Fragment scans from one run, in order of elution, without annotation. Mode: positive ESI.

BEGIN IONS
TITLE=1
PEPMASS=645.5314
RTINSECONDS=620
108.0817 76
166.1228 60
349.1785 61
401.9256 61
461.2914 63
617.4075 60
625.5118 85
642.3295 100
643.4417 80
643.5281 72
END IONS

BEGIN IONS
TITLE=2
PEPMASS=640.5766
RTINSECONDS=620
133.0814 33
141.1645 15
177.1181 18
210.9616 14
226.9397 15
265.1696 15
371.2386 15
623.5076 100
624.5146 42
637.4273 19
END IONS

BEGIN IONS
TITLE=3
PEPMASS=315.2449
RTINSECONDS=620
133.9818 49
146.0588 73
156.8045 53
170.0568 51
174.0565 62
189.0712 62
231.2829 50
271.8927 59
313.2054 100
313.3539 85
END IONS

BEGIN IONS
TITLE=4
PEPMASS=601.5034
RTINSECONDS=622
137.1299 98
161.0964 93
175.1513 100
270.9845 84
414.0664 88
423.2304 95
498.2329 82
572.2221 80
599.3856 86
599.9271 89
END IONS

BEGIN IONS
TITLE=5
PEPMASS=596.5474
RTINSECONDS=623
133.0840 33
287.1535 23
327.1962 35
341.3450 30
525.2917 27
526.2894 22
558.5777 24
579.4777 100
580.4910 34
591.7966 25
END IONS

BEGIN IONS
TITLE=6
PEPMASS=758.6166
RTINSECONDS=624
167.9805 20
184.0741 100
185.0777 14
226.9548 12
299.1909 20
327.2245 12
441.2377 24
476.8604 12
478.2422 20
755.4534 18
END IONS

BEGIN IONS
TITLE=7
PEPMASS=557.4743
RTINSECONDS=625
133.0827 84
149.0591 75
261.0964 67
265.0951 67
268.9936 100
287.1402 75
295.1216 89
368.1689 89
460.3048 70
521.3320 71
END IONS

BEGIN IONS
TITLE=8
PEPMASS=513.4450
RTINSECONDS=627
162.0397 47
184.8920 51
226.9539 100
243.1165 48
273.0978 50
308.8055 49
427.1872 50
475.0240 50
511.3155 50
511.5692 67
END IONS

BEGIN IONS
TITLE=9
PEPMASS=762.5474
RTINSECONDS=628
167.9825 24
184.0732 37
185.9880 16
415.2177 18
441.2334 22
478.2255 18
575.5002 19
759.5720 21
760.4839 100
760.5811 33
END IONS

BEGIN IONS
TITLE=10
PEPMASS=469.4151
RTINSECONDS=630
129.9907 44
226.9580 30
243.0516 30
253.1332 33
265.9637 100
286.3148 34
319.9215 30
427.2837 56
461.1718 32
467.2639 34
END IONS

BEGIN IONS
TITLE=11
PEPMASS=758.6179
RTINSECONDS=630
167.9789 29
184.0723 100
185.9886 19
195.0048 12
226.0228 12
441.2316 16
456.2528 15
478.2344 17
755.4553 20
756.8896 12
END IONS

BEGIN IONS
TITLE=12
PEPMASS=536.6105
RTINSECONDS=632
127.8648 26
254.2521 32
266.9646 43
284.2954 82
317.2369 25
501.3786 26
515.2399 26
520.5862 100
533.4595 27
534.8345 29
END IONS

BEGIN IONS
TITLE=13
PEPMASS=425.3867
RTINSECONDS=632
188.0659 39
245.7362 38
255.9173 35
270.9816 38
292.9655 44
318.2407 35
362.3397 35
385.2256 49
389.6905 43
423.2556 100
END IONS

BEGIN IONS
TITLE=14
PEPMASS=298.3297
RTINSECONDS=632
47.9547 100
121.1012 67
129.9885 57
159.0676 72
184.8923 80
220.2668 59
247.2388 66
257.2527 92
265.1828 70
END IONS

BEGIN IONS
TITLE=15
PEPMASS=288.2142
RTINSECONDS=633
49.9354 21
142.1212 25
160.1333 31
175.0631 100
176.0670 25
186.0536 59
236.2323 24
273.2191 44
286.1811 100
286.3163 25
END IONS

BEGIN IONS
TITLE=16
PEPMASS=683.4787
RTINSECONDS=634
273.0751 12
340.3567 100
341.3587 52
342.3627 39
343.2435 14
430.9242 13
480.3169 13
612.1929 12
613.3333 19
665.8694 13
END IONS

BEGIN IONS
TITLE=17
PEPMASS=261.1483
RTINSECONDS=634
130.8585 46
152.1354 49
175.0641 100
187.0599 40
188.0681 85
197.9888 48
241.2956 49
243.0109 41
259.0808 83
259.1496 54
END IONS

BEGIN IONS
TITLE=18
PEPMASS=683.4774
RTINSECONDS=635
226.9487 81
265.1789 52
286.8567 50
340.3594 78
341.3601 100
342.2383 69
419.2209 62
573.0597 57
613.3494 55
619.4155 55
END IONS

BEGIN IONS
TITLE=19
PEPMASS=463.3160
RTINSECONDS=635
127.0379 86
167.0342 70
188.0982 79
275.2491 79
419.3223 88
424.0738 79
447.3004 100
452.2755 71
460.2970 71
461.4660 77
END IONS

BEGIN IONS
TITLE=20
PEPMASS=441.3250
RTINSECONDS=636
156.0774 54
173.0769 55
226.9543 55
231.1008 78
271.0724 70
336.2967 58
361.1692 54
438.2467 57
439.2285 69
439.3419 100
END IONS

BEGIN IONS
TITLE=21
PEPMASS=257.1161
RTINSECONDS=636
147.0662 34
157.1030 39
171.1088 34
174.0521 30
175.0664 62
186.0542 35
186.0949 38
187.0543 38
255.1472 100
255.1789 42
END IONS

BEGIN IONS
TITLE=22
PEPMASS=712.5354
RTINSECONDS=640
158.9693 9
164.0104 7
226.9487 9
247.2396 8
265.2524 9
308.2931 7
339.2937 11
575.5035 100
576.5067 21
577.5103 12
END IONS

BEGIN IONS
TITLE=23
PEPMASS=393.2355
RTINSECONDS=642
96.8745 50
109.0955 49
119.0688 60
122.1037 49
149.0175 96
226.1402 63
257.9357 54
281.9511 71
375.1652 51
391.3137 100
END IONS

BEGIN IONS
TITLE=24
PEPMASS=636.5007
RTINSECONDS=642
226.9504 23
283.2690 26
285.2378 21
362.9231 32
495.4394 100
496.4461 60
569.3085 19
617.4274 24
633.4689 48
634.4606 35
END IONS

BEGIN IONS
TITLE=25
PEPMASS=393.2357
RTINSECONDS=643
108.0814 70
128.1436 73
220.0771 66
239.1398 61
268.3081 100
285.1672 72
325.0697 67
327.2235 66
349.7393 66
374.2942 66
END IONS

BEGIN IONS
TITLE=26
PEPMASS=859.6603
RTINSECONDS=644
270.0092 2
315.1575 3
441.2973 100
442.3008 31
443.3003 10
791.4743 3
END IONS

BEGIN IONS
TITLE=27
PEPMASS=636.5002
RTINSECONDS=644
133.0846 10
158.9639 10
226.9495 11
254.2495 10
362.9260 19
430.9175 24
495.4420 100
496.4440 36
633.4611 12
634.4542 17
END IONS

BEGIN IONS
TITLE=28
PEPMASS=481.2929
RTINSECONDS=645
193.2327 9
270.2735 9
287.1528 12
403.1499 10
414.9121 10
435.8021 10
441.2957 100
442.3017 36
442.4482 9
479.2767 12
END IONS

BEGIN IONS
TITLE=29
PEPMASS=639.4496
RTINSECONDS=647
267.1132 17
296.9969 15
495.4352 100
496.4430 60
497.4467 35
569.3097 22
570.3201 16
636.4533 30
637.3463 25
637.4645 19
END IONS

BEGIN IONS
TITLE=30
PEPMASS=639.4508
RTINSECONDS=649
225.1177 21
288.2026 22
487.2829 24
492.8637 22
495.4443 100
496.4395 23
569.3071 28
636.4560 28
636.5770 24
637.7376 26
END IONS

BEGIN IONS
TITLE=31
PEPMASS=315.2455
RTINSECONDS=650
144.0774 36
147.0734 40
174.0521 54
175.0601 68
186.0556 40
186.9727 44
188.0729 41
223.2052 50
257.1083 39
313.2061 100
END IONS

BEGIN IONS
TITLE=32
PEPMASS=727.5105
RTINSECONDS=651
158.9692 41
164.0091 51
243.9390 44
271.8888 40
300.9673 40
441.2988 66
565.5156 60
589.5161 100
590.5292 43
686.4418 59
END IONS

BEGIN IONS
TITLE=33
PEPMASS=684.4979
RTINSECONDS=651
120.9653 68
164.0083 96
237.2181 30
521.4564 100
543.4279 34
576.5131 31
641.4125 53
656.0416 30
682.4405 77
682.5034 41
END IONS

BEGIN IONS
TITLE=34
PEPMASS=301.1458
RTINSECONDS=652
45.9990 89
113.0586 77
125.1365 93
150.9132 79
159.0699 81
188.1145 79
283.1817 77
289.1696 95
298.1779 100
299.1153 81
END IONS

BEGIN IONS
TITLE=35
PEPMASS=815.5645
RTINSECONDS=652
135.0038 58
149.0442 42
248.0345 59
265.9570 44
266.0419 100
474.9586 44
577.5189 82
612.4083 40
812.5052 69
813.4999 41
END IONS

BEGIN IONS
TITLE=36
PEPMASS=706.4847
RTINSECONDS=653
158.9654 35
167.9822 52
387.1935 71
413.2076 55
435.1859 45
452.2115 39
478.2344 33
563.5034 100
564.5043 74
566.5150 38
END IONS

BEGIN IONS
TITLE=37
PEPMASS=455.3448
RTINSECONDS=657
222.2719 42
251.0309 40
265.2490 40
282.9662 38
286.1548 48
320.1509 42
352.9828 39
388.8712 44
413.2682 100
453.2246 64
END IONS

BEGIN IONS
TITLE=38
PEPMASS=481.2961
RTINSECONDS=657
259.1117 11
265.9526 10
275.1587 13
291.2292 11
356.1678 13
361.3342 11
441.2964 100
442.3026 24
461.3314 11
479.2418 14
END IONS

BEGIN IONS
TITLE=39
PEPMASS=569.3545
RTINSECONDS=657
90.9759 50
217.1080 52
227.9589 50
288.0799 51
294.9403 46
362.9254 100
393.3323 55
437.2350 45
464.9840 52
564.3076 46
END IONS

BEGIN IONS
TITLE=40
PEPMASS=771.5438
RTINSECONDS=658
195.0018 100
226.9523 49
430.9058 29
498.9037 44
578.5162 22
694.8541 21
706.4362 88
746.1608 22
767.5306 23
769.4959 59
END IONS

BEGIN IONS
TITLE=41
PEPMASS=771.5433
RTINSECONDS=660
158.9659 48
194.9993 57
226.9516 100
430.9087 26
441.3004 28
593.0227 25
706.4280 37
707.4491 33
769.4915 45
769.5302 37
END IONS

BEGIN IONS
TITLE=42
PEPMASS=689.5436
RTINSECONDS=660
107.0861 6
121.0997 7
149.1330 6
257.1021 11
311.2572 12
547.4709 100
548.4747 49
549.4796 10
551.5012 23
552.5084 9
END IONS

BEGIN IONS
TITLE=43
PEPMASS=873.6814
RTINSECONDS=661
226.9471 18
382.4236 13
441.2530 13
441.2942 98
442.2972 31
455.3141 100
456.3156 29
536.5824 15
575.5024 13
706.4297 16
END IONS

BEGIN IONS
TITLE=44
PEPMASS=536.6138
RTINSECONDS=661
150.0507 25
265.9621 26
270.3195 25
283.1732 28
284.2944 100
362.2115 25
362.9276 29
494.5255 35
533.4504 40
534.3683 26
END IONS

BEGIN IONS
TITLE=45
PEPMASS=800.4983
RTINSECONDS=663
413.2085 24
435.1812 23
441.2938 14
448.1394 11
478.2265 18
480.2432 16
732.4506 100
733.4584 44
734.4724 27
735.4489 16
END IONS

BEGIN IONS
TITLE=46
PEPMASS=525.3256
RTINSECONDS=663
165.0538 29
397.3243 31
439.3294 32
455.2755 51
455.3098 73
456.3014 31
522.3505 39
522.5585 56
522.5958 100
523.1694 30
END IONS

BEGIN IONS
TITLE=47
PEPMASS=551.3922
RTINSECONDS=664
152.1102 53
270.2792 53
272.0649 51
296.3361 58
371.1046 63
424.1784 50
481.2605 74
508.5430 64
515.7875 61
548.3608 100
END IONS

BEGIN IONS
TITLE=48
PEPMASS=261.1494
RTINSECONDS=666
100.0390 37
152.0199 46
168.9630 38
169.8669 37
175.0630 100
186.9453 49
188.0815 39
189.0669 38
220.0474 36
243.0354 39
END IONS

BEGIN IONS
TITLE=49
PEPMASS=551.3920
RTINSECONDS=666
123.1036 70
210.1208 84
211.1459 65
211.2067 74
240.2733 73
298.3432 78
461.7730 74
481.2627 100
504.2722 88
532.5754 68
END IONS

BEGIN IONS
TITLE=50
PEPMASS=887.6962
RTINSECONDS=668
115.0795 10
135.0083 9
270.0153 9
315.1661 8
455.3147 100
456.3150 48
457.3153 31
521.4716 10
816.5190 9
884.7244 10
END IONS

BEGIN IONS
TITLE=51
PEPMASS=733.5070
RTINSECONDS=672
167.9827 94
184.0709 69
216.9275 69
217.0981 55
226.9557 57
255.1663 60
413.2052 100
478.2323 57
589.5258 94
729.5889 63
END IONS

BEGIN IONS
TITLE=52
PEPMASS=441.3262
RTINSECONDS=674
197.2362 81
217.1646 63
276.1088 57
284.8111 54
287.1497 66
349.1479 61
399.2444 100
421.3040 59
423.3689 61
439.2553 76
END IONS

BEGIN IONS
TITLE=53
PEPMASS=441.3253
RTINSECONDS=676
177.1104 30
184.9945 44
239.1367 34
299.1661 31
310.6820 31
349.6537 32
380.3777 32
407.2234 33
438.2341 100
439.2361 67
END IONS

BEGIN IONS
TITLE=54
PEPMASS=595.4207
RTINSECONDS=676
126.0909 54
188.1007 60
269.9957 59
327.1357 57
439.1964 76
440.2122 61
509.2701 90
551.3228 100
558.5553 80
593.3415 79
END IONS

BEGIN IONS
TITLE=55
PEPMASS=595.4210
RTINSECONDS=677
140.1850 39
273.3210 41
285.9341 40
383.2980 48
503.3036 39
510.2889 44
525.2938 100
526.3104 64
553.3135 40
593.3448 45
END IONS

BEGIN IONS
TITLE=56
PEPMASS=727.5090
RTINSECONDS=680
107.0866 25
249.9390 27
276.1706 26
390.9865 24
413.2053 35
469.3594 25
589.5208 40
685.4337 100
686.4310 30
706.1583 29
END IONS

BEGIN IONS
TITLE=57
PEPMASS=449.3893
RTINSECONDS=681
149.0259 49
226.9580 90
270.8465 45
381.2973 92
405.2464 45
446.2443 61
446.2738 90
446.3985 82
447.1990 76
447.2782 100
END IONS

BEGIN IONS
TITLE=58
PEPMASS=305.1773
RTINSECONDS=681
121.9892 31
129.9859 20
163.1279 28
174.1308 21
303.1065 100
303.1459 51
303.1891 57
END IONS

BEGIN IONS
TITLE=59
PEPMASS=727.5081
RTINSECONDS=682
167.9829 46
200.9506 38
255.9324 36
413.2065 61
589.5229 49
657.3651 35
685.4301 100
686.4259 38
725.4406 36
725.4990 37
END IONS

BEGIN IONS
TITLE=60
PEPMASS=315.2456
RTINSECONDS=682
139.8835 47
144.0774 57
170.0979 44
175.0626 66
176.0687 43
227.1644 44
231.2037 46
242.1121 100
313.2077 45
313.3285 44
END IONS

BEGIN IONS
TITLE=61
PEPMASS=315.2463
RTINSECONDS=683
70.0415 32
110.9947 26
131.8367 32
153.0373 27
175.0630 41
186.9210 31
188.0718 29
289.9685 36
313.1313 29
313.2060 100
END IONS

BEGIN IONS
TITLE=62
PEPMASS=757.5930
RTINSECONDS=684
216.9185 16
226.9513 37
227.1974 20
367.2372 17
384.9240 16
420.8885 21
430.9139 22
469.9116 17
488.8789 44
755.4545 100
END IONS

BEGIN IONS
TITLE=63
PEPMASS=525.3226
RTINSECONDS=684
109.1016 47
122.0970 92
151.0403 64
221.1382 47
436.4633 64
453.2788 64
458.9347 73
522.5981 100
522.8041 62
523.6040 54
END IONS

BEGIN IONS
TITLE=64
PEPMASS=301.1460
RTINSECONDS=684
208.8194 61
215.0558 65
220.9489 72
283.1757 50
284.1770 49
285.1774 61
298.2089 57
298.3223 84
299.1821 100
299.2163 96
END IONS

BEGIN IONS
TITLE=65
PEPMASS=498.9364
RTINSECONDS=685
127.1388 9
158.9616 26
165.0932 10
207.0835 10
226.9519 100
362.9244 13
455.3097 16
457.3249 8
458.9410 12
496.3716 11
END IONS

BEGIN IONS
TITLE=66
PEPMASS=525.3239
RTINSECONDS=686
116.1106 62
137.0970 52
311.6823 53
373.8131 67
452.6899 61
455.3531 54
456.3423 51
522.3379 84
522.5972 100
523.6055 80
END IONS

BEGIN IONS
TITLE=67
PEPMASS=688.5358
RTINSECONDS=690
123.1238 9
237.2212 8
547.4728 100
548.4768 33
549.4769 18
551.5043 20
684.4405 9
685.4376 59
686.4418 27
686.8074 10
END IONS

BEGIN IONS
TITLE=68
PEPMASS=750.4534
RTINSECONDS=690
226.9488 7
693.3573 18
695.3453 7
696.3480 6
709.3800 100
710.3808 42
711.3790 55
712.3789 37
713.3776 6
747.4397 6
END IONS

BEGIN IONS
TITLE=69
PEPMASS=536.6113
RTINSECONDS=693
109.1076 30
226.9511 42
227.9505 27
265.9619 90
283.2764 34
284.2905 100
285.3013 43
294.9326 30
336.9278 29
469.2770 27
END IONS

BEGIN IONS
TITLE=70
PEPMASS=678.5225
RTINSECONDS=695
241.1196 18
439.2028 42
495.2634 100
496.2668 18
551.3281 62
607.3823 17
663.4523 92
664.4562 60
665.4656 20
676.5293 16
END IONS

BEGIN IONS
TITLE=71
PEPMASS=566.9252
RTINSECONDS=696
158.9639 37
217.0825 23
226.9499 100
294.9417 31
362.9267 73
563.3316 32
565.1951 35
565.2842 25
565.3277 39
565.3647 24
END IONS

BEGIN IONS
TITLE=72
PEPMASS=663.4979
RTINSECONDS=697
327.0749 10
383.1374 18
439.2043 77
440.2068 23
495.2646 100
496.2682 36
521.4530 15
551.3267 25
607.3936 14
608.3986 11
END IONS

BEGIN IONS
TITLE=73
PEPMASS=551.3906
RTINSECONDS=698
122.0969 57
263.2058 85
417.9128 57
481.2597 96
482.2782 89
503.2633 54
506.4556 100
548.5439 56
548.8708 54
549.3206 70
END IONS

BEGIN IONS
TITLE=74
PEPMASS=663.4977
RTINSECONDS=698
226.9520 12
327.0800 12
439.2022 78
440.2063 18
495.2649 100
496.2659 41
551.3303 29
607.3911 60
608.3919 22
661.4809 12
END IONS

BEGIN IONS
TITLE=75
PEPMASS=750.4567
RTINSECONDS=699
663.4564 3
685.4381 4
686.4387 3
693.3466 7
696.3477 3
709.3810 100
710.3854 47
711.3820 57
712.3820 21
713.3860 3
END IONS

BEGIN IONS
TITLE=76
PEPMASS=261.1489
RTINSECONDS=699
144.1275 34
175.0590 100
181.9437 31
202.1001 33
202.2529 31
223.1487 31
241.1748 31
247.0346 32
259.0770 76
259.1136 60
END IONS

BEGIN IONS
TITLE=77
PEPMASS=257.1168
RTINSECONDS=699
127.0400 48
149.8492 49
151.0940 53
175.0622 52
186.0569 61
194.1189 63
196.1785 54
211.1229 51
255.0539 49
255.1446 100
END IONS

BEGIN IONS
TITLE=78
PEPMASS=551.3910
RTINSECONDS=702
197.1749 54
242.9241 57
298.3533 57
362.3995 62
424.4832 56
481.2563 82
481.2934 100
501.4710 56
537.5377 62
548.5295 80
END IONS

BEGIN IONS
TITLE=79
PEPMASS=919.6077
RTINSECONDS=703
257.1005 100
257.1308 9
258.1029 10
259.0798 13
259.1151 5
259.1501 7
260.1650 30
261.1315 16
261.1654 4
915.6089 9
END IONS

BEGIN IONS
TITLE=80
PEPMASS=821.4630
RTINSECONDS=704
161.1192 12
162.1230 15
286.1849 15
485.7875 21
685.4377 100
686.4318 38
818.5236 22
818.6066 16
819.4505 15
819.4867 22
END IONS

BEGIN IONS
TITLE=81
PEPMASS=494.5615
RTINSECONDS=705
72.9130 22
102.0916 21
226.9506 100
228.2336 20
269.2970 19
270.2793 44
455.3192 26
491.2537 24
491.2999 23
492.2953 28
END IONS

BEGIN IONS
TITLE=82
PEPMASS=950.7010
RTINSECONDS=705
286.1790 80
287.0781 10
287.1057 15
287.1499 15
287.1820 20
288.1954 100
288.2918 11
289.1980 17
430.9197 8
947.5892 15
END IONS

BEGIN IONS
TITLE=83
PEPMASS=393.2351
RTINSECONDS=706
137.0204 34
156.8493 30
158.9680 30
226.9460 41
238.1229 29
256.9717 29
376.2531 39
377.3345 29
390.2559 32
391.1980 100
END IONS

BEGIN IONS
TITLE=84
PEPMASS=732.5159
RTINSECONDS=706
495.2674 21
551.3266 26
552.3384 16
607.3890 10
663.4529 38
664.4553 18
686.4359 9
687.4420 100
688.4424 54
689.4465 11
END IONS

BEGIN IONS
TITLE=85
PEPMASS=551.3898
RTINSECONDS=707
217.1183 56
220.1338 49
238.9651 47
463.2938 49
473.9975 48
481.2643 97
482.2595 100
533.3720 49
548.5336 50
549.3391 60
END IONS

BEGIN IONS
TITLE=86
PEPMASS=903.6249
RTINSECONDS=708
177.1851 13
226.9514 27
241.0674 16
243.1177 19
245.0981 100
245.1802 14
498.9177 25
685.4452 28
770.8433 18
860.9517 13
END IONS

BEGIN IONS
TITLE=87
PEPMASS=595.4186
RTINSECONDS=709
88.9439 72
143.8651 61
179.1182 55
214.1262 63
310.3109 57
311.9252 55
520.4869 60
525.2836 82
559.3726 58
593.3635 100
END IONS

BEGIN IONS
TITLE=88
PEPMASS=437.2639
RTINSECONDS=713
127.1118 88
133.0847 86
155.9655 100
165.0113 80
213.0005 92
251.1453 80
319.1383 86
372.9749 82
400.9993 82
420.4223 94
END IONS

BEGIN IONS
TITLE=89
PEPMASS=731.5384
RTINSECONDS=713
495.2614 6
663.4503 11
664.4509 4
685.4348 7
686.4386 100
687.4437 59
688.4435 14
689.4435 3
727.4583 5
728.4613 7
END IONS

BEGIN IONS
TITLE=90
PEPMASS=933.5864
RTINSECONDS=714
198.8154 12
226.9559 22
271.0785 100
271.1884 16
272.0826 20
272.1167 15
272.1990 33
273.0921 46
273.1670 30
731.8466 13
END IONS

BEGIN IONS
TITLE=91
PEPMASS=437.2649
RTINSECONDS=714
135.0013 67
232.9829 62
250.2190 67
265.9633 100
274.0979 66
279.0813 61
322.1489 59
360.6626 87
369.2339 67
371.1786 72
END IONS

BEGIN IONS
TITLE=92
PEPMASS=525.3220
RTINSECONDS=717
108.0803 45
133.0824 42
228.2812 62
255.9419 47
260.1096 40
455.3184 71
484.2176 40
506.2583 43
522.3898 43
522.6037 100
END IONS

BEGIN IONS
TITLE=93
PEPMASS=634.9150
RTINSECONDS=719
158.9653 49
226.9519 100
243.9516 28
265.9668 36
294.9400 34
362.9232 59
430.9231 28
498.9051 31
569.3140 31
619.6036 26
END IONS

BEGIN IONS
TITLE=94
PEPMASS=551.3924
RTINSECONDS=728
196.1834 38
216.9263 34
265.9599 36
309.9938 35
312.3149 36
356.1148 35
414.2747 34
481.2575 100
530.5735 40
549.2090 38
END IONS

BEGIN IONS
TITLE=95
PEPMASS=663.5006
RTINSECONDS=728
327.0806 12
383.1397 29
439.2030 60
440.2047 18
495.2648 100
496.2681 38
551.3256 23
552.3312 6
607.3882 18
608.3918 15
END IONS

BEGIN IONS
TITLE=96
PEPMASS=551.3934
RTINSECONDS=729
136.1124 73
184.1742 81
243.0964 100
287.1410 98
420.2481 76
467.1604 84
468.2577 98
487.7718 87
527.4967 74
549.5038 77
END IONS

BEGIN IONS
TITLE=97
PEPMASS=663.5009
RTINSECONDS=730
383.1376 14
439.2026 51
440.2031 15
495.2651 100
496.2681 41
497.2745 10
551.3258 24
552.3246 9
607.3900 34
608.3921 19
END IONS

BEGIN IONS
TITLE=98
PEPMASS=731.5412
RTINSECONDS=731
495.2650 8
551.3247 5
663.4493 10
664.4545 5
685.4308 9
686.4365 100
687.4410 66
688.4412 14
727.4543 8
728.4626 5
END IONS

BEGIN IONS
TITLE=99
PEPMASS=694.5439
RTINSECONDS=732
439.2018 32
440.2056 15
495.2669 100
496.2716 47
551.3291 59
551.5005 26
552.3312 19
607.3898 24
663.4501 95
664.4538 36
END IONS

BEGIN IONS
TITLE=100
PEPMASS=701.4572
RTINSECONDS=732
158.9651 38
226.9511 96
273.1948 25
294.9323 31
430.9082 100
498.9151 29
563.5110 29
663.4531 29
685.4415 35
699.5611 30
END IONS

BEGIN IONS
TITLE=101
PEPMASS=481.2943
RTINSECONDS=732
288.9177 98
297.3249 89
315.0657 91
347.1377 80
353.1992 93
367.0256 100
449.2778 91
465.4598 78
478.4713 87
479.3971 96
END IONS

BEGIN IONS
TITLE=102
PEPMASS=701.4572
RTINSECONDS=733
226.9536 51
362.9293 26
430.9168 100
498.8948 43
563.5026 23
663.4461 26
685.4411 22
698.4689 31
699.4144 23
699.5087 25
END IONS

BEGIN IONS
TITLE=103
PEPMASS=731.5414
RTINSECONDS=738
495.2689 13
663.4501 8
664.4568 6
685.4348 9
686.4387 100
687.4429 56
688.4430 15
689.4476 6
727.4619 8
728.4648 6
END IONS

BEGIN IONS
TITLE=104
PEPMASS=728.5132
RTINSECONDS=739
685.4380 100
686.4403 51
687.4426 12
688.4447 3
END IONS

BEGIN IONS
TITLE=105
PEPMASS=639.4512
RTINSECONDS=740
158.9665 64
283.2617 62
366.2231 62
380.3656 69
434.9550 62
569.3134 100
570.3203 68
575.3976 77
601.0615 68
635.3972 69
END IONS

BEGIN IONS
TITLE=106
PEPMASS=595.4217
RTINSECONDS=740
141.0506 55
189.0295 57
283.2716 58
327.0850 56
347.1576 53
391.9008 49
477.2675 50
525.2833 82
526.2856 87
593.3571 100
END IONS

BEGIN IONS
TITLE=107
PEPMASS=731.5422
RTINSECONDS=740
495.2659 6
551.3275 4
663.4525 8
664.4586 4
685.4354 7
686.4384 100
687.4420 62
688.4435 15
689.4463 5
728.4628 6
END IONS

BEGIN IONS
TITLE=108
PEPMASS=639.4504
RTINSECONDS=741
304.9702 73
319.1345 71
432.9572 77
434.9302 74
464.0247 80
505.1796 77
569.3177 76
625.5701 74
637.3581 100
637.4214 95
END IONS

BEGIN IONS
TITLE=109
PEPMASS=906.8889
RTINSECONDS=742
226.9498 28
243.0857 25
244.1711 18
245.0986 100
245.1767 15
246.1036 15
702.8751 14
839.5518 14
903.5579 21
904.5659 17
END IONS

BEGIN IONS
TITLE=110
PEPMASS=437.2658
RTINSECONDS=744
149.0314 100
271.8516 71
315.1331 78
338.8398 74
408.6847 70
417.4559 72
421.3432 99
423.3469 77
435.3440 70
435.4380 68
END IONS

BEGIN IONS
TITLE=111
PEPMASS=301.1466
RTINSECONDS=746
66.9424 73
106.9608 70
131.1176 100
140.8779 76
155.8756 74
171.8796 74
175.0320 78
184.1560 80
194.1045 74
298.3728 72
END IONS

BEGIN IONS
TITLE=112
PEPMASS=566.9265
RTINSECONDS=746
67.8866 22
158.9663 51
226.9508 93
228.1333 20
352.4001 19
362.9251 100
430.9093 41
498.8940 31
565.2986 18
565.3663 40
END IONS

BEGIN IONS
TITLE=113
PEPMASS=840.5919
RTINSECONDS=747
158.9663 13
168.0589 15
226.9507 45
248.0285 14
266.0406 100
430.9185 24
566.8865 17
575.5070 14
702.8731 18
771.4773 20
END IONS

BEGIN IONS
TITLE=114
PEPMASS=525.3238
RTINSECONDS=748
120.9846 21
197.0851 22
298.1671 21
315.9964 29
472.2428 23
487.0101 21
522.5931 100
523.2724 33
523.5256 23
523.6003 47
END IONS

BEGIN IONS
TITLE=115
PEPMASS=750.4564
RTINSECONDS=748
255.9353 11
582.2833 8
709.1108 8
709.3799 100
709.4571 10
710.3818 59
711.3801 72
712.3813 38
713.3832 8
747.4385 9
END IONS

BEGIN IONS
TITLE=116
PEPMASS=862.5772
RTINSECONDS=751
119.9815 13
198.9851 17
226.9649 27
247.9055 15
270.0315 37
288.0480 15
859.6002 62
860.5991 36
860.7394 19
862.5760 100
END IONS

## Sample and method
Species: Pseudomonas
Instrument: maXis
Preparation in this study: Bacterial cultures extracted with ethyl acetate or methanol; LC-MS on a maXis qTOF.
Extract: methanol
Study: Pseudomonas Isolates HumanLung CF
